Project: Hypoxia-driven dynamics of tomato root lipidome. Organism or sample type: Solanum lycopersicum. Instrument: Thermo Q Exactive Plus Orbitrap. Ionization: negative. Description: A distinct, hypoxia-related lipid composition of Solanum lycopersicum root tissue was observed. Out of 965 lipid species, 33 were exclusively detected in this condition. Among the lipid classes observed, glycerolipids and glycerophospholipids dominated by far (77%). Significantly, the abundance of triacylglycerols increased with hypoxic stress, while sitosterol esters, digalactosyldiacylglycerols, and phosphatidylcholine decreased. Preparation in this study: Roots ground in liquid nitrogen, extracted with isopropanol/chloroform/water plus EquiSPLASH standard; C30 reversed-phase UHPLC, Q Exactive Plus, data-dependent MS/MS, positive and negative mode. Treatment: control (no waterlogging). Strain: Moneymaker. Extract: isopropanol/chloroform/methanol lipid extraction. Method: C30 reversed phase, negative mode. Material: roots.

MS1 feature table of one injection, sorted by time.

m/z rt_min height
117.9349 13.32 3.5e5
212.9102 13.32 3.1e5
117.9177 13.32 1.7e5
113.0236 13.32 1.0e5
812.5450 13.32 9.8e4
133.9223 13.32 2.1e5
160.9727 13.33 2.2e5
258.9007 13.33 1.4e5
160.9173 13.33 9.6e4
112.9805 13.34 1.1e5
145.9224 13.35 4.0e5
112.9806 13.35 8.4e4
165.0398 13.35 6.8e4
116.9195 13.36 5.3e5
113.9248 13.36 2.5e5
134.8937 13.36 2.1e5
580.4946 13.36 9.6e4
146.9221 13.40 1.3e5
149.9357 13.40 3.6e5
134.8933 13.40 2.6e5
864.4391 13.40 7.6e4
862.4392 13.41 6.5e4
814.4336 13.42 2.1e5
222.8776 13.43 1.2e5
799.6105 13.43 6.6e4
807.5300 13.44 1.4e5
219.8781 13.44 7.8e4
136.8904 13.44 7.6e4
598.5048 13.48 9.2e4
863.4371 13.48 9.3e4
855.5950 13.48 7.1e4
146.9221 13.51 1.0e5
216.8790 13.52 6.8e4
714.4419 13.52 1.4e5
714.4558 13.52 1.1e5
220.8769 13.52 9.1e4
854.5919 13.53 1.3e5
781.5731 13.57 7.3e4
815.4357 13.58 1.2e5
713.8964 13.58 6.5e4
